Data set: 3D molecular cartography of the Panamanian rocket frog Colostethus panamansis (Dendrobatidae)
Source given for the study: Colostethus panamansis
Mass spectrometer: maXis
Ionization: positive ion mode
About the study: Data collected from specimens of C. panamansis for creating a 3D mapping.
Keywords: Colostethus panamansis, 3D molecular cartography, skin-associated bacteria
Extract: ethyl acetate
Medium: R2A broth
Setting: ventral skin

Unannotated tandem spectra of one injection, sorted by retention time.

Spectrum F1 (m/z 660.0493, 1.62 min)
|m/z|Relative|
|---|---|
|189.120|100|
|317.199|18|
|187.103|13|
|190.115|10|
|191.099|9|
|248.131|8|
|458.234|7|
|319.186|7|
|145.074|7|
|159.104|7|
|129.088|7|
|318.217|6|
|262.156|5|
|147.101|5|
|175.153|5|
|129.124|5|
|243.160|5|
|245.111|5|

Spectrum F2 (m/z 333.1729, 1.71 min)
|m/z|Relative|
|---|---|
|159.103|100|
|141.089|79|
|102.073|64|
|187.103|61|
|155.108|40|
|147.102|25|
|124.059|16|
|113.091|15|
|129.123|15|
|167.113|13|
|199.143|13|
|169.088|11|
|173.123|11|
|165.095|10|
|213.129|10|
|183.106|10|
|96.060|9|
|142.076|9|

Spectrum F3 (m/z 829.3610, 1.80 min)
|m/z|Relative|
|---|---|
|325.170|100|
|145.074|98|
|163.089|91|
|127.060|27|
|326.169|11|
|164.092|11|
|289.139|10|
|146.078|6|
|97.042|4|
|307.158|3|

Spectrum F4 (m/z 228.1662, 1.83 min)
|m/z|Relative|
|---|---|
|141.127|100|
|169.124|98|
|98.077|28|
|196.094|23|
|170.131|22|
|142.127|20|
|141.091|18|
|184.990|16|
|211.104|11|
|142.091|8|
|99.074|8|
|171.110|8|
|100.080|7|
|130.109|6|
|148.962|6|
|187.165|6|
|156.128|6|
|124.105|6|

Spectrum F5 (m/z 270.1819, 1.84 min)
|m/z|Relative|
|---|---|
|211.145|100|
|210.159|38|
|183.144|26|
|165.130|20|
|141.092|15|
|212.149|11|
|110.092|8|
|98.078|8|
|164.151|7|
|166.134|6|
|112.106|6|
|120.104|6|
|253.168|6|
|213.147|5|
|226.120|4|
|182.157|4|
|184.155|3|

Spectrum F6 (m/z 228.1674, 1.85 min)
|m/z|Relative|
|---|---|
|141.127|100|
|169.127|93|
|141.089|30|
|211.152|23|
|98.077|23|
|123.113|13|
|196.092|10|
|142.127|8|
|172.988|7|
|110.092|7|
|211.102|7|
|96.097|7|
|194.115|6|
|128.078|6|
|201.076|6|
|168.146|6|
|99.070|5|
|156.102|5|

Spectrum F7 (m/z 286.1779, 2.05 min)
|m/z|Relative|
|---|---|
|181.127|100|
|209.128|64|
|227.141|55|
|139.074|17|
|228.144|11|
|269.169|10|
|210.128|10|
|199.142|9|
|182.135|8|
|138.114|7|
|136.097|5|
|181.095|5|
|115.073|4|
|209.166|4|
|226.165|4|
|98.075|4|
|151.111|4|
|251.159|4|

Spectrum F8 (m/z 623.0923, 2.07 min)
|m/z|Relative|
|---|---|
|540.099|100|
|478.073|37|
|558.113|33|
|394.039|21|
|476.078|21|
|456.068|19|
|414.048|15|
|416.047|13|
|541.105|12|
|332.012|11|
|352.022|9|
|289.994|8|
|458.062|7|
|479.067|5|
|330.015|4|
|559.122|4|

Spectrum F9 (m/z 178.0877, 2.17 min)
|m/z|Relative|
|---|---|
|96.061|100|
|134.094|57|
|114.075|57|
|97.043|23|
|134.115|11|
|107.078|9|
|163.017|8|
|113.966|8|
|114.003|7|
|153.096|7|
|132.091|6|
|121.984|5|
|136.974|5|
|148.986|5|
|134.044|5|
|125.040|5|
|96.022|5|

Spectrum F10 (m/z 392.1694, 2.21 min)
|m/z|Relative|
|---|---|
|181.092|100|
|148.084|41|
|139.073|30|
|227.106|27|
|130.071|27|
|199.108|26|
|245.116|24|
|217.123|23|
|263.134|23|
|228.090|12|
|153.095|11|
|136.064|11|
|182.101|11|
|255.104|11|
|112.073|10|
|155.111|10|
|239.190|10|
|338.164|10|

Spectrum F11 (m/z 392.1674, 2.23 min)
|m/z|Relative|
|---|---|
|181.092|100|
|148.086|70|
|217.118|36|
|130.071|34|
|245.123|33|
|102.073|29|
|227.108|28|
|199.108|25|
|263.132|21|
|185.084|18|
|139.072|18|
|155.110|18|
|110.088|17|
|310.158|14|
|112.072|12|
|203.105|12|
|200.094|12|
|182.073|11|

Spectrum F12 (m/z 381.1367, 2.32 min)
|m/z|Relative|
|---|---|
|219.085|100|
|305.137|31|
|226.155|23|
|279.180|21|
|112.070|21|
|297.196|20|
|198.146|18|
|113.066|15|
|345.226|15|
|155.080|15|
|154.080|14|
|379.251|14|
|97.065|14|
|172.117|13|
|203.089|12|
|179.153|12|
|366.228|12|
|135.074|12|

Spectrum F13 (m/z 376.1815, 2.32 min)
|m/z|Relative|
|---|---|
|133.072|100|
|189.119|19|
|115.060|18|
|149.085|17|
|262.189|17|
|312.183|15|
|266.165|15|
|129.124|15|
|179.084|15|
|127.106|13|
|245.161|11|
|205.109|11|
|197.164|11|
|329.211|10|
|199.136|10|
|97.043|9|
|125.047|9|
|374.253|9|

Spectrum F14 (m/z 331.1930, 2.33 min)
|m/z|Relative|
|---|---|
|127.107|100|
|171.145|34|
|155.110|32|
|256.179|30|
|187.102|27|
|199.146|24|
|255.151|23|
|149.087|20|
|159.107|19|
|188.105|17|
|274.184|16|
|148.085|16|
|211.159|16|
|167.110|16|
|130.107|15|
|203.144|15|
|211.141|14|
|211.192|12|

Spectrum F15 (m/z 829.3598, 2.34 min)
|m/z|Relative|
|---|---|
|145.073|100|
|163.089|70|
|325.168|61|
|289.142|17|
|127.061|15|
|164.092|9|
|622.146|7|
|326.171|6|
|146.082|5|
|128.066|5|
|109.046|4|
|259.123|3|
|181.104|3|
|343.189|3|

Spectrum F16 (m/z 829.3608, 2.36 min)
|m/z|Relative|
|---|---|
|145.074|100|
|163.087|72|
|325.170|70|
|127.062|19|
|326.174|12|
|289.140|10|
|164.096|8|
|622.141|8|
|146.077|5|
|327.186|3|
|181.097|3|
|109.047|3|
|205.120|3|
|253.117|3|

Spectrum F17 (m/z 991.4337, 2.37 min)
|m/z|Relative|
|---|---|
|325.170|100|
|163.088|66|
|145.074|46|
|326.170|10|
|289.142|9|
|127.062|5|
|487.253|4|
|181.099|3|
|164.093|3|
|146.081|3|

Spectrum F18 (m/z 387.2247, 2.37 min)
|m/z|Relative|
|---|---|
|130.109|100|
|195.112|83|
|167.111|81|
|129.126|64|
|258.191|57|
|147.136|55|
|244.170|51|
|147.102|46|
|130.129|34|
|303.180|30|
|148.141|28|
|240.179|25|
|102.076|21|
|226.123|20|
|226.159|19|
|167.146|19|
|213.123|18|
|193.135|18|

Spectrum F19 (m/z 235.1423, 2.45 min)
|m/z|Relative|
|---|---|
|110.090|100|
|162.132|22|
|207.165|13|
|154.101|13|
|217.142|12|
|190.131|9|
|112.044|6|
|218.129|6|
|189.148|6|
|180.008|5|
|125.087|5|
|188.110|5|
|111.085|5|
|130.108|5|
|114.019|5|
|155.107|5|
|96.079|5|
|233.103|5|

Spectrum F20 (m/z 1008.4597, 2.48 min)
|m/z|Relative|
|---|---|
|325.169|100|
|163.088|49|
|145.075|44|
|487.249|16|
|289.142|10|
|326.175|8|
|271.128|7|
|488.253|6|
|290.146|4|
|196.118|3|
|649.346|3|

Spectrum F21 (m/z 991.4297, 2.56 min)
|m/z|Relative|
|---|---|
|325.169|100|
|163.088|62|
|145.074|37|
|326.172|11|
|289.143|10|
|487.255|8|
|127.060|7|
|164.090|5|
|327.177|5|
|146.078|4|

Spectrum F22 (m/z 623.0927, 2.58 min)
|m/z|Relative|
|---|---|
|540.100|100|
|478.071|37|
|558.112|32|
|394.039|23|
|476.076|22|
|456.066|20|
|332.010|14|
|416.044|14|
|414.049|13|
|541.102|12|
|352.023|8|
|289.994|7|
|458.062|5|
|287.997|5|
|396.037|5|
|269.984|5|
|291.989|5|
|374.028|5|

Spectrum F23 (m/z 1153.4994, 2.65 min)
|m/z|Relative|
|---|---|
|325.169|100|
|163.087|31|
|487.250|22|
|145.075|14|
|326.173|12|
|289.141|11|
|649.337|6|
|327.181|4|

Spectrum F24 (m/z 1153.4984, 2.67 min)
|m/z|Relative|
|---|---|
|325.168|100|
|163.088|29|
|145.074|16|
|487.252|14|
|326.173|13|
|289.143|6|
|649.325|5|
|488.255|4|

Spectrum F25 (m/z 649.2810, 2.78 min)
|m/z|Relative|
|---|---|
|145.074|100|
|163.091|34|
|127.062|31|
|325.173|23|
|95.091|10|
|112.069|10|
|326.173|9|
|211.077|9|
|276.041|8|
|146.080|8|
|185.120|8|
|439.129|8|
|350.123|8|
|441.164|8|
|555.217|7|
|404.050|7|
|394.072|7|
|515.237|7|

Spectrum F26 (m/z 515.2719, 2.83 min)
|m/z|Relative|
|---|---|
|386.245|100|
|269.166|95|
|155.070|91|
|182.070|91|
|340.240|56|
|311.198|45|
|345.209|38|
|187.105|37|
|326.214|37|
|362.243|37|
|112.096|37|
|169.134|35|
|387.252|33|
|267.119|32|
|278.117|32|
|185.125|31|
|477.333|31|
|235.156|30|

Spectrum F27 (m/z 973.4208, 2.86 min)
|m/z|Relative|
|---|---|
|325.168|100|
|145.075|80|
|163.086|62|
|326.172|12|
|488.247|9|
|127.062|9|
|97.043|7|
|387.694|7|
|779.311|6|
|323.205|6|
|164.095|6|
|341.098|6|
|326.290|6|
|765.777|6|
|573.347|6|
|253.120|5|
|615.716|5|
|283.134|5|

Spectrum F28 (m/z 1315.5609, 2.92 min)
|m/z|Relative|
|---|---|
|325.169|100|
|487.253|29|
|326.177|15|
|649.330|15|
|163.084|13|
|488.254|11|
|811.392|7|
|145.071|6|
|650.337|6|
|812.407|5|
|973.510|4|
|289.142|3|

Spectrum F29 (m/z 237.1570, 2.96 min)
|m/z|Relative|
|---|---|
|110.089|100|
|164.145|31|
|235.158|11|
|147.121|8|
|166.088|6|
|209.172|5|
|220.144|5|
|162.130|5|
|95.078|4|
|165.018|4|
|120.083|4|
|191.160|4|
|156.916|4|
|220.984|4|
|229.941|3|
|123.094|3|
|137.094|3|
|136.976|3|

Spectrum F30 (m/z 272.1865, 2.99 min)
|m/z|Relative|
|---|---|
|211.144|100|
|212.150|26|
|270.202|16|
|166.972|10|
|183.144|9|
|210.160|9|
|141.091|9|
|175.148|8|
|176.143|7|
|226.195|7|
|196.144|6|
|148.959|6|
|203.002|6|
|113.088|6|
|165.122|5|
|169.161|5|
|155.151|5|
|165.092|5|
